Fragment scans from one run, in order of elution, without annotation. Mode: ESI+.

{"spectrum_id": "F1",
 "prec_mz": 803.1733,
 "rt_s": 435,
 "peaks": [[541.1185, 100], [467.0976, 73], [359.0481, 52], [542.1190, 51], [543.1168, 36], [468.0983, 31], [469.0957, 21], [285.0256, 17], [360.0493, 15], [544.1179, 11], [361.0460, 9], [615.1400, 7], [136.9761, 7], [211.0015, 5], [470.0965, 5], [616.1395, 4], [545.1163, 3], [433.0689, 3], [617.1373, 3], [286.0262, 3]]}

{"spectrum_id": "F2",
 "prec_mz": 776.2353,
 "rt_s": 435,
 "peaks": [[355.0614, 100], [299.0500, 49], [359.0199, 41], [356.0623, 36], [223.0468, 32], [284.9973, 28], [371.0925, 23], [357.0591, 22], [429.0821, 18], [281.0382, 15], [225.0272, 15], [300.0507, 15], [360.0202, 13], [341.0081, 11], [167.0337, 11], [372.0933, 10], [361.0186, 10], [430.0835, 10], [301.0478, 8], [297.0719, 7], [149.0215, 7], [373.0810, 7]]}

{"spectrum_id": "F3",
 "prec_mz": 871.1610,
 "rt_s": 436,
 "peaks": [[541.1194, 100], [467.0992, 96], [359.0490, 84], [542.1202, 50], [543.1174, 38], [468.0964, 29], [469.0947, 22], [783.1882, 21], [285.0264, 18], [360.0491, 18], [803.1765, 18], [455.0511, 13], [544.1187, 12], [784.1922, 11], [782.1955, 10], [361.0453, 9], [615.1391, 9], [115.0591, 8], [804.1734, 7], [805.1727, 7], [470.0942, 7], [785.1871, 6]]}

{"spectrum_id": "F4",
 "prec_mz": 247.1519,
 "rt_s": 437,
 "peaks": [[124.0610, 100], [148.0639, 22], [125.0641, 11], [165.0936, 8], [83.0280, 6], [107.0312, 4], [184.8687, 3], [80.9172, 3]]}

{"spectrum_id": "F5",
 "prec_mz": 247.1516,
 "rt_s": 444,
 "peaks": [[124.0609, 100], [148.0649, 29], [107.0321, 15], [165.0908, 9], [125.0637, 4], [149.0673, 3]]}

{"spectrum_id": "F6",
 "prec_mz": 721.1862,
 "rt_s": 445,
 "peaks": [[721.1862, 100], [685.4360, 33], [357.0587, 8], [237.0623, 7], [239.0619, 5], [355.0583, 4], [361.0183, 4], [359.0208, 3], [238.0648, 3], [587.5432, 3], [360.0184, 3], [299.0493, 3], [356.0609, 3], [686.4398, 3], [519.2579, 2], [285.9983, 2], [284.9971, 2], [225.0267, 2], [228.9682, 2], [431.0834, 2], [214.9514, 2], [341.0056, 2]]}

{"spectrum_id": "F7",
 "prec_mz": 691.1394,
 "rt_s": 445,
 "peaks": [[691.1390, 100], [687.4396, 5], [688.4462, 3], [172.9580, 3], [299.0488, 2], [104.9624, 2], [355.0581, 1], [357.0579, 1], [214.9529, 1], [225.0286, 1], [300.0496, 1], [186.9749, 1], [286.9969, 1], [356.0611, 1], [240.9511, 1], [228.9668, 1], [301.0474, 1], [268.9862, 1], [223.0471, 1], [224.0466, 1], [184.8647, 1], [689.5738, 1]]}

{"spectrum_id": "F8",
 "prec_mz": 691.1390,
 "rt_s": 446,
 "peaks": [[691.1384, 100], [687.4423, 5], [688.4437, 4], [299.0518, 3], [172.9581, 2], [254.9678, 2], [357.0610, 2], [224.0440, 1], [214.9503, 1], [240.9514, 1], [225.0249, 1], [184.8692, 1], [300.0509, 1], [689.5792, 1], [285.9972, 1], [356.0640, 1], [186.9741, 1], [227.0234, 1], [355.0604, 1], [361.0185, 1], [228.9679, 1], [90.9480, 1]]}

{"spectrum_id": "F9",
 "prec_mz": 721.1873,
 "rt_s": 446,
 "peaks": [[721.1867, 100], [685.4383, 19], [357.0588, 8], [237.0639, 7], [355.0629, 5], [356.0606, 4], [238.0658, 4], [239.0656, 4], [284.9980, 3], [361.0190, 3], [299.0513, 3], [301.0491, 3], [686.4405, 3], [300.0490, 3], [359.0187, 2], [431.0863, 2], [373.0862, 2], [587.5515, 2], [519.2615, 2], [360.0168, 2], [343.0102, 2], [214.9479, 2]]}

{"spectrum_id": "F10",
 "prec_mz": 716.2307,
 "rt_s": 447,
 "peaks": [[355.0594, 100], [237.0630, 82], [359.0204, 73], [299.0502, 53], [284.9966, 37], [356.0620, 36], [429.0812, 31], [223.0463, 26], [357.0578, 23], [360.0192, 22], [238.0631, 21], [341.0092, 19], [225.0263, 19], [371.0926, 19], [239.0635, 14], [281.0362, 14], [430.0818, 13], [285.9973, 13], [361.0192, 10], [73.0140, 10], [266.9876, 10], [224.0476, 10]]}

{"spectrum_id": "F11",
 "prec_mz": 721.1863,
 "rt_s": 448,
 "peaks": [[721.1860, 100], [685.4356, 22], [357.0586, 10], [355.0590, 9], [237.0636, 9], [239.0616, 6], [361.0206, 6], [238.0632, 5], [359.0188, 5], [356.0613, 5], [360.0238, 4], [299.0475, 4], [431.0831, 4], [358.0573, 3], [301.0472, 3], [284.9976, 3], [225.0276, 3], [300.0510, 2], [373.0930, 2], [686.4426, 2], [285.9962, 2], [371.0941, 2]]}

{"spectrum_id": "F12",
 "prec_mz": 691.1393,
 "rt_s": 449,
 "peaks": [[691.1390, 100], [687.4418, 12], [688.4511, 7], [104.9661, 3], [355.0623, 2], [301.0525, 2], [186.9744, 2], [299.0487, 2], [227.0198, 2], [176.0457, 2], [158.9397, 2], [357.0631, 2], [223.0487, 1], [184.8744, 1], [286.0006, 1], [356.0671, 1], [172.9638, 1], [415.2027, 1], [689.3685, 1], [175.0155, 1], [242.9496, 1], [240.9564, 1]]}

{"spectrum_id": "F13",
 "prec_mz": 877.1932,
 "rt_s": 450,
 "peaks": [[541.1180, 100], [542.1188, 49], [467.0973, 39], [543.1166, 34], [433.0695, 30], [359.0480, 29], [468.0974, 16], [615.1392, 12], [544.1173, 11], [469.0963, 11], [434.0707, 10], [360.0493, 8], [435.0693, 7], [616.1423, 6], [361.0464, 5], [617.1368, 5], [285.0266, 4], [211.0024, 4], [136.9762, 3], [545.1174, 3], [724.1843, 2], [470.0924, 2]]}

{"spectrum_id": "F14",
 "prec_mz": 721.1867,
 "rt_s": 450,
 "peaks": [[721.1849, 100], [685.4362, 35], [237.0632, 16], [357.0581, 11], [238.0658, 8], [356.0628, 8], [361.0157, 7], [359.0197, 7], [301.0485, 6], [360.0203, 6], [355.0616, 6], [431.0816, 6], [299.0495, 6], [284.9980, 6], [239.0618, 5], [430.0843, 4], [285.9953, 4], [286.9944, 4], [283.0353, 4], [225.0279, 4], [223.0475, 3], [373.0901, 3]]}

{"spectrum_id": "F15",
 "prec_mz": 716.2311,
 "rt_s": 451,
 "peaks": [[355.0602, 100], [237.0638, 99], [359.0197, 67], [299.0513, 57], [284.9972, 40], [356.0626, 34], [223.0464, 29], [360.0196, 27], [238.0627, 25], [429.0808, 22], [371.0904, 21], [357.0568, 20], [341.0085, 20], [149.0216, 18], [225.0275, 17], [281.0371, 16], [285.9999, 16], [167.0346, 14], [239.0748, 12], [430.0816, 11], [361.0193, 11], [303.0105, 10]]}

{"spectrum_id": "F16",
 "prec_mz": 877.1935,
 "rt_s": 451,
 "peaks": [[541.1187, 100], [542.1196, 47], [467.0975, 35], [543.1172, 33], [359.0484, 30], [433.0703, 28], [468.0986, 15], [544.1172, 11], [615.1401, 11], [434.0705, 10], [469.0959, 9], [360.0495, 9], [616.1411, 6], [435.0686, 5], [361.0461, 4], [211.0023, 4], [617.1374, 4], [285.0256, 4], [136.9756, 3], [470.0954, 3], [545.1162, 3]]}

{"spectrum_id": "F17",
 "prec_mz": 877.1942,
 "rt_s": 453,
 "peaks": [[541.1192, 100], [542.1196, 47], [467.0983, 37], [543.1174, 34], [359.0487, 29], [433.0705, 28], [468.0992, 14], [615.1400, 11], [544.1179, 11], [434.0710, 10], [469.0970, 10], [360.0492, 9], [616.1392, 6], [435.0700, 6], [211.0017, 5], [361.0475, 4], [617.1379, 4], [285.0257, 4], [136.9764, 3], [545.1156, 3], [470.0961, 3]]}

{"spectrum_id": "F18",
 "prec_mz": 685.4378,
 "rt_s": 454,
 "peaks": [[685.4370, 100], [683.4443, 1], [299.0480, 1], [519.2656, 1]]}

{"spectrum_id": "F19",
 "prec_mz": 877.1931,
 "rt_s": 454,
 "peaks": [[541.1183, 100], [542.1188, 48], [467.0974, 38], [543.1169, 34], [359.0480, 30], [433.0696, 29], [468.0981, 16], [615.1379, 11], [544.1175, 10], [469.0959, 10], [434.0706, 10], [360.0489, 8], [616.1406, 6], [435.0677, 5], [211.0016, 5], [617.1367, 5], [361.0466, 5], [136.9758, 4], [285.0255, 4], [545.1150, 3], [470.0959, 3]]}

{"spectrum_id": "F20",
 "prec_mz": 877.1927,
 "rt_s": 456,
 "peaks": [[541.1183, 100], [542.1190, 49], [467.0973, 36], [543.1174, 34], [359.0483, 29], [433.0697, 27], [468.0983, 14], [615.1395, 12], [544.1174, 10], [469.0959, 10], [434.0704, 10], [360.0494, 7], [616.1396, 6], [435.0677, 6], [211.0014, 5], [361.0457, 5], [617.1366, 4], [285.0259, 4], [136.9763, 4], [545.1151, 3], [470.0962, 3]]}

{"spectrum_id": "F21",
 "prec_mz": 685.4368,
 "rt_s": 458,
 "peaks": [[685.4365, 100], [647.3660, 2], [519.2571, 1], [648.3687, 1]]}

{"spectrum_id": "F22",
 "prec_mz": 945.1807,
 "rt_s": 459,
 "peaks": [[541.1177, 100], [542.1224, 47], [467.0982, 43], [359.0470, 43], [433.0708, 37], [543.1169, 29], [468.0977, 28], [469.0959, 16], [360.0533, 13], [434.0674, 13], [615.1355, 12], [617.1414, 10], [435.0670, 9], [544.1215, 9], [857.2111, 8], [879.1732, 6], [136.9738, 6], [186.9762, 6], [470.0971, 5], [616.1390, 5], [254.9715, 5], [877.1900, 5]]}

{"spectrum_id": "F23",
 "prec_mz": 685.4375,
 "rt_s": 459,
 "peaks": [[685.4369, 100], [647.3629, 3], [519.2625, 1], [520.2618, 1], [172.9589, 1], [648.3608, 1], [186.9741, 1], [214.9520, 1]]}

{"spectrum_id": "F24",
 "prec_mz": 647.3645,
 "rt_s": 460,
 "peaks": [[647.3652, 100], [214.9508, 5], [186.9755, 4], [104.9641, 3], [254.9684, 3], [172.9575, 3], [645.5544, 2], [90.9455, 2], [174.9330, 2], [585.5205, 2], [210.0320, 2]]}

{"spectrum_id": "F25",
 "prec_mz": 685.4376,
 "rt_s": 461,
 "peaks": [[685.4368, 100], [647.3639, 4], [648.3682, 1], [519.2598, 1], [172.9604, 1], [214.9495, 1], [683.4412, 1], [240.9520, 1], [104.9641, 1]]}

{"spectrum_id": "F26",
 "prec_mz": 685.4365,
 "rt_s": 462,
 "peaks": [[685.4366, 100], [647.3636, 7], [648.3649, 2], [519.2594, 1], [104.9654, 1], [172.9588, 1], [683.4417, 1]]}

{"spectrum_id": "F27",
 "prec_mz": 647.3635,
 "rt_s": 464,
 "peaks": [[647.3636, 100], [172.9586, 3], [608.4290, 2], [186.9733, 2], [176.0453, 2], [214.9520, 1], [104.9635, 1], [254.9717, 1], [228.9685, 1], [176.9910, 1], [268.9849, 1], [240.9514, 1], [184.8691, 1], [221.9570, 1]]}

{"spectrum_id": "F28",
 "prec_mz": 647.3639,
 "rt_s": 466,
 "peaks": [[647.3643, 100], [608.4172, 12], [186.9759, 9], [176.0455, 7], [104.9644, 7], [226.9347, 4], [228.9682, 4], [240.9525, 4], [645.4947, 4], [172.9598, 3], [254.9679, 3], [645.5594, 3], [184.8699, 2], [609.4205, 2], [132.9623, 2], [644.8505, 2], [209.9312, 2], [268.9877, 2], [123.0152, 2], [214.9481, 2], [187.9823, 2], [610.4444, 2]]}

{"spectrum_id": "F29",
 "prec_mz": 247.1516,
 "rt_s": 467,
 "peaks": [[124.0616, 100], [148.0641, 35], [165.0927, 13], [107.0318, 5], [166.9848, 5], [125.0658, 4], [83.0293, 4]]}

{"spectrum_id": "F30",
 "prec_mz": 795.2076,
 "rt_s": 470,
 "peaks": [[795.2077, 100], [237.0641, 18], [356.0606, 14], [357.0604, 9], [238.0670, 8], [299.0520, 8], [355.0616, 7], [361.0223, 7], [359.0224, 6], [284.9966, 5], [300.0520, 5], [431.0851, 5], [301.0496, 5], [360.0213, 5], [358.0627, 5], [254.9675, 4], [176.9894, 4], [429.0799, 4], [286.0002, 4], [239.0644, 3], [374.0757, 3], [186.9758, 3]]}

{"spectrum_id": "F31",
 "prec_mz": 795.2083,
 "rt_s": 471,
 "peaks": [[795.2068, 100], [237.0636, 9], [355.0592, 7], [359.0178, 7], [299.0493, 7], [356.0648, 7], [238.0641, 6], [300.0488, 6], [361.0201, 6], [301.0529, 4], [373.0878, 4], [239.0627, 4], [357.0639, 4], [240.9518, 3], [360.0203, 3], [285.0007, 3], [286.9930, 3], [223.0457, 3], [285.9948, 2], [430.0837, 2], [358.0594, 2], [167.0360, 2]]}

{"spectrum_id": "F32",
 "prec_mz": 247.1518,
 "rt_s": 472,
 "peaks": [[124.0614, 100], [148.0631, 33], [107.0323, 11], [165.0923, 7], [83.0287, 5], [125.0647, 5], [176.9936, 4]]}

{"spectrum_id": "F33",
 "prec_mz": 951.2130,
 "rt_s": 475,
 "peaks": [[541.1187, 100], [542.1200, 49], [433.0708, 33], [467.0981, 32], [543.1172, 32], [615.1394, 20], [434.0711, 14], [468.0984, 12], [616.1402, 12], [544.1190, 12], [507.0913, 11], [617.1388, 10], [469.0984, 8], [435.0689, 8], [797.2059, 7], [359.0489, 7], [798.2069, 6], [508.0914, 5], [799.2096, 4], [211.0029, 4], [545.1204, 3], [509.0880, 3]]}

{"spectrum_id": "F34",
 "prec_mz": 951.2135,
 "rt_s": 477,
 "peaks": [[541.1190, 100], [542.1199, 44], [433.0705, 35], [543.1180, 34], [467.0975, 29], [615.1394, 21], [468.1000, 13], [434.0710, 12], [507.0901, 11], [616.1402, 10], [544.1185, 9], [617.1375, 8], [435.0675, 7], [469.0956, 7], [359.0490, 6], [508.0906, 4], [211.0012, 4], [509.0895, 3], [545.1147, 3], [797.2046, 3], [285.0245, 3], [798.2077, 2]]}

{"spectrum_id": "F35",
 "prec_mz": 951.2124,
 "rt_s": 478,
 "peaks": [[541.1190, 100], [542.1193, 48], [433.0702, 35], [543.1180, 33], [467.0985, 30], [615.1395, 21], [434.0710, 13], [468.0992, 13], [616.1396, 12], [507.0906, 11], [544.1182, 10], [617.1373, 9], [435.0695, 8], [469.0956, 8], [359.0493, 7], [508.0927, 5], [509.0903, 4], [545.1169, 3], [211.0021, 3], [618.1370, 3], [285.0271, 3], [360.0505, 2]]}

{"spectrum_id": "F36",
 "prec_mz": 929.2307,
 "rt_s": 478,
 "peaks": [[929.2307, 100], [355.0603, 24], [356.0625, 18], [357.0594, 13], [359.0202, 11], [299.0496, 9], [371.0941, 7], [360.0199, 6], [429.0825, 6], [223.0460, 6], [430.0833, 5], [431.0800, 5], [361.0178, 5], [284.9980, 5], [300.0503, 4], [372.0946, 4], [373.0864, 4], [301.0486, 3], [358.0603, 3], [281.0372, 3], [285.9964, 2], [225.0280, 2]]}

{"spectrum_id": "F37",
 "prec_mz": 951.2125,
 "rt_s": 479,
 "peaks": [[541.1186, 100], [542.1195, 48], [433.0697, 37], [543.1172, 33], [467.0974, 29], [615.1395, 22], [434.0705, 13], [507.0916, 12], [468.0987, 12], [616.1411, 11], [544.1168, 10], [617.1375, 9], [435.0682, 8], [469.0957, 8], [359.0471, 6], [508.0935, 5], [211.0017, 4], [285.0254, 4], [545.1155, 3], [618.1384, 3], [509.0883, 3], [470.0968, 3]]}

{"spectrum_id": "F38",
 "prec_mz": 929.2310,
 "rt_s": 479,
 "peaks": [[929.2305, 100], [355.0603, 29], [356.0619, 15], [357.0589, 14], [359.0203, 10], [299.0506, 10], [371.0929, 7], [361.0182, 6], [372.0930, 6], [223.0466, 5], [360.0203, 5], [300.0506, 5], [429.0833, 5], [430.0805, 5], [431.0810, 5], [373.0888, 4], [284.9983, 4], [358.0605, 4], [301.0501, 4], [225.0269, 3], [281.0385, 3], [285.9977, 3]]}

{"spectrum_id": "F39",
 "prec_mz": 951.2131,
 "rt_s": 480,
 "peaks": [[541.1192, 100], [542.1198, 46], [433.0698, 34], [543.1176, 32], [467.0975, 29], [615.1389, 22], [434.0710, 12], [468.0992, 12], [616.1407, 12], [507.0906, 11], [544.1180, 10], [617.1391, 9], [469.0969, 8], [435.0694, 7], [359.0490, 7], [508.0926, 4], [285.0255, 4], [211.0023, 3], [545.1179, 3], [509.0901, 3], [136.9760, 3], [618.1393, 3]]}

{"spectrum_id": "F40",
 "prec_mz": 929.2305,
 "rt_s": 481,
 "peaks": [[929.2308, 100], [355.0614, 24], [356.0621, 17], [357.0589, 14], [359.0198, 12], [299.0499, 11], [371.0935, 9], [284.9983, 7], [429.0834, 6], [360.0194, 6], [431.0814, 6], [430.0843, 5], [372.0924, 5], [361.0194, 5], [223.0481, 5], [373.0894, 4], [300.0506, 4], [301.0500, 4], [225.0259, 3], [285.9958, 3], [341.0081, 3], [358.0598, 2]]}

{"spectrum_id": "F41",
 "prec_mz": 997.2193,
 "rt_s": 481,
 "peaks": [[541.1183, 100], [929.2291, 73], [930.2318, 64], [931.2299, 58], [542.1189, 57], [433.0693, 49], [543.1169, 40], [932.2276, 32], [467.0979, 28], [615.1379, 23], [434.0703, 21], [507.0919, 20], [933.2285, 15], [468.0980, 14], [616.1410, 12], [544.1162, 11], [435.0679, 10], [617.1385, 9], [359.0482, 8], [469.0978, 8], [508.0922, 8], [509.0890, 6]]}

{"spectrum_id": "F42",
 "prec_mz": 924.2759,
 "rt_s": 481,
 "peaks": [[355.0614, 100], [359.0205, 37], [356.0606, 34], [371.0932, 33], [299.0497, 30], [429.0836, 24], [357.0593, 22], [284.9979, 18], [223.0480, 15], [372.0933, 13], [360.0206, 12], [445.1160, 12], [430.0846, 11], [341.0085, 10], [300.0521, 9], [373.0865, 8], [431.0795, 8], [361.0167, 7], [281.0369, 6], [225.0255, 6], [297.0692, 6], [301.0492, 6]]}

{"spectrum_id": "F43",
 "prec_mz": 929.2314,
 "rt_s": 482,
 "peaks": [[929.2302, 100], [355.0610, 29], [356.0618, 17], [357.0598, 14], [359.0204, 11], [299.0505, 10], [361.0186, 8], [429.0839, 8], [371.0933, 8], [360.0204, 7], [223.0478, 6], [300.0507, 6], [284.9981, 6], [430.0845, 5], [431.0824, 5], [373.0902, 5], [372.0924, 5], [301.0467, 4], [225.0266, 4], [358.0591, 4], [281.0394, 3], [341.0081, 3]]}

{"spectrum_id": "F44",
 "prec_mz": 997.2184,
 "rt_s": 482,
 "peaks": [[541.1186, 100], [929.2310, 66], [930.2322, 60], [931.2295, 56], [542.1194, 48], [433.0708, 47], [543.1169, 33], [932.2315, 29], [467.0978, 28], [615.1403, 21], [507.0903, 20], [434.0692, 16], [435.0680, 11], [616.1416, 11], [468.0987, 10], [933.2321, 10], [508.0910, 9], [544.1179, 9], [617.1383, 9], [359.0487, 7], [469.0970, 7], [934.2214, 4]]}

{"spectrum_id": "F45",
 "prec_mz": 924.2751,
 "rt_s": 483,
 "peaks": [[355.0613, 100], [359.0198, 38], [356.0616, 38], [429.0826, 35], [299.0497, 34], [371.0935, 34], [357.0575, 23], [223.0466, 21], [284.9989, 19], [430.0852, 15], [360.0203, 13], [445.1157, 12], [372.0947, 12], [341.0075, 12], [431.0801, 12], [373.0892, 11], [300.0506, 10], [281.0382, 9], [301.0478, 8], [225.0272, 8], [297.0714, 8], [167.0343, 7]]}

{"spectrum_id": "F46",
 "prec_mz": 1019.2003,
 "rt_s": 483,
 "peaks": [[541.1190, 100], [433.0709, 46], [542.1191, 45], [467.0982, 40], [543.1158, 35], [615.1377, 20], [507.0925, 18], [468.1005, 16], [434.0701, 12], [616.1387, 12], [544.1191, 11], [469.0973, 10], [435.0700, 9], [932.2217, 8], [931.2332, 7], [617.1407, 7], [930.2336, 6], [508.0883, 6], [359.0529, 5], [545.1089, 5], [618.1396, 5], [529.0703, 4]]}

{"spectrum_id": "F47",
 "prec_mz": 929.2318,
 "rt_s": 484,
 "peaks": [[929.2311, 100], [355.0618, 17], [357.0583, 9], [356.0632, 9], [359.0212, 7], [299.0511, 6], [360.0201, 5], [371.0963, 4], [284.9957, 4], [429.0836, 3], [301.0494, 3], [372.0942, 3], [431.0818, 3], [361.0200, 3], [300.0514, 3], [430.0815, 2], [373.0879, 2], [223.0462, 2], [358.0592, 2], [224.0477, 2], [285.9933, 2], [342.0077, 2]]}

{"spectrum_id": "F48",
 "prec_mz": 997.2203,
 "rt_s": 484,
 "peaks": [[541.1185, 100], [929.2320, 86], [542.1206, 60], [931.2296, 60], [930.2317, 57], [433.0707, 53], [543.1166, 41], [467.0970, 34], [932.2314, 32], [615.1387, 21], [434.0699, 20], [507.0927, 19], [933.2206, 15], [617.1334, 12], [544.1246, 12], [616.1381, 11], [468.0974, 11], [435.0715, 9], [993.1990, 9], [469.1027, 7], [508.0860, 7], [359.0482, 7]]}

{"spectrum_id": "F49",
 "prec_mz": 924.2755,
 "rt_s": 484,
 "peaks": [[355.0615, 100], [359.0213, 43], [371.0932, 40], [299.0499, 40], [429.0888, 38], [356.0628, 32], [360.0198, 19], [341.0093, 18], [357.0621, 17], [167.0339, 16], [285.0019, 14], [223.0461, 14], [372.0981, 13], [445.1150, 13], [430.0800, 13], [300.0501, 12], [225.0266, 11], [431.0732, 11], [221.0680, 10], [361.0223, 10], [373.0858, 9], [281.0367, 9]]}

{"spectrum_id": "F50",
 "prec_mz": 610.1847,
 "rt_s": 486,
 "peaks": [[355.0619, 100], [284.9977, 55], [299.0496, 51], [239.0803, 46], [356.0615, 34], [167.0336, 22], [357.0592, 22], [149.0218, 18], [221.0677, 18], [418.9894, 17], [300.0521, 15], [266.9874, 14], [285.9977, 13], [240.0807, 12], [281.0398, 11], [419.9898, 10], [415.0294, 10], [73.0140, 9], [91.0267, 9], [186.9763, 9], [172.9590, 8], [301.0503, 7]]}

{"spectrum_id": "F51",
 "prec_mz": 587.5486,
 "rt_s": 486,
 "peaks": [[587.5504, 100], [519.2604, 41], [585.4503, 27], [520.2653, 14], [104.9640, 8], [186.9768, 6], [172.9586, 6], [521.2672, 3], [176.0428, 3], [175.0137, 3], [240.9553, 3], [254.9678, 2], [437.1901, 2], [90.9459, 2], [158.9409, 2], [134.9802, 2], [166.9848, 2]]}

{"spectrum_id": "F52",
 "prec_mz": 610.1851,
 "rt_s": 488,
 "peaks": [[355.0615, 100], [239.0798, 50], [299.0511, 48], [284.9984, 43], [356.0631, 38], [357.0594, 22], [167.0345, 18], [149.0215, 17], [300.0507, 16], [266.9845, 16], [221.0685, 15], [418.9935, 11], [400.9783, 11], [285.9969, 11], [240.0799, 11], [281.0384, 11], [344.9693, 9], [415.0304, 9], [301.0480, 9], [73.0136, 8], [419.9901, 8], [147.0424, 7]]}

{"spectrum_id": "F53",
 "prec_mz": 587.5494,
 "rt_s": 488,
 "peaks": [[587.5482, 100], [519.2590, 46], [585.4495, 20], [520.2592, 14], [104.9640, 9], [186.9757, 4], [90.9462, 4], [172.9575, 3], [158.9451, 3], [585.5236, 3], [176.9933, 3], [214.9480, 2], [521.2746, 2], [529.3861, 2], [268.9832, 2], [585.3818, 2]]}

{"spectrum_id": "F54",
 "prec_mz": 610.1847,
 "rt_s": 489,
 "peaks": [[355.0607, 100], [284.9971, 54], [239.0793, 48], [299.0507, 46], [356.0617, 40], [221.0674, 22], [357.0583, 21], [418.9887, 19], [149.0217, 19], [167.0348, 18], [281.0388, 17], [266.9864, 17], [300.0495, 15], [285.9971, 14], [415.0309, 14], [400.9783, 12], [240.0797, 12], [73.0134, 11], [147.0429, 10], [420.9909, 9], [301.0477, 8], [419.9896, 8]]}

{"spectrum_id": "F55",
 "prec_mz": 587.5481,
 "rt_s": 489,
 "peaks": [[587.5496, 100], [519.2598, 39], [585.4493, 22], [520.2624, 13], [104.9638, 8], [585.5342, 4], [584.3801, 4], [172.9602, 4], [186.9745, 3], [214.9520, 3], [166.9881, 3], [521.2642, 3], [254.9695, 3], [240.9543, 2], [268.9884, 2], [176.0446, 2], [209.9273, 2], [286.9784, 2], [520.2183, 2]]}

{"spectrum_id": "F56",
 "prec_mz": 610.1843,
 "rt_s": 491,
 "peaks": [[355.0612, 100], [284.9972, 52], [299.0497, 49], [239.0796, 45], [356.0616, 43], [418.9903, 25], [357.0590, 23], [221.0682, 22], [167.0337, 22], [149.0211, 21], [285.9960, 17], [266.9854, 15], [281.0397, 14], [240.0797, 14], [300.0508, 14], [400.9777, 12], [415.0313, 12], [73.0137, 11], [344.9668, 10], [225.0268, 9], [419.9894, 9], [286.9931, 8]]}

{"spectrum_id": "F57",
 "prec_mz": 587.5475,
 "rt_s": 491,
 "peaks": [[587.5479, 100], [519.2557, 56], [520.2606, 24], [585.4487, 13], [104.9653, 8], [172.9570, 6], [176.0464, 5], [585.5264, 5], [521.2637, 4], [437.1910, 4], [64.9409, 4], [210.0311, 3], [301.1936, 3], [132.9623, 2], [186.9747, 2], [158.9437, 2], [140.9507, 2], [200.9317, 2]]}

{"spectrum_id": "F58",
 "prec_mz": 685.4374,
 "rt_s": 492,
 "peaks": [[685.4371, 100]]}

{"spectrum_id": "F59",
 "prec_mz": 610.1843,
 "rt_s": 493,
 "peaks": [[355.0614, 100], [284.9979, 54], [239.0796, 52], [299.0501, 48], [356.0615, 38], [221.0681, 21], [167.0342, 20], [357.0597, 20], [149.0218, 18], [418.9917, 16], [300.0509, 14], [285.9985, 14], [281.0373, 12], [266.9858, 12], [73.0139, 12], [240.0795, 11], [344.9668, 10], [400.9760, 10], [419.9904, 9], [225.0272, 8], [415.0308, 8], [303.0092, 8]]}

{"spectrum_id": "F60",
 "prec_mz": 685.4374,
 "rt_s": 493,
 "peaks": [[685.4374, 100]]}

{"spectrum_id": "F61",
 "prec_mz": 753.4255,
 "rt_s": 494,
 "peaks": [[685.4370, 100], [686.4402, 47], [88.0816, 12], [687.4454, 12]]}

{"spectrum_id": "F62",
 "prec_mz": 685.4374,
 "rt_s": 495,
 "peaks": [[685.4363, 100]]}

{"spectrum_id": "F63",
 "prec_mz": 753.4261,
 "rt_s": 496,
 "peaks": [[685.4359, 100], [686.4386, 47], [88.0815, 12], [687.4435, 12]]}

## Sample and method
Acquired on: impact HD
Sample: run type: blank
Title: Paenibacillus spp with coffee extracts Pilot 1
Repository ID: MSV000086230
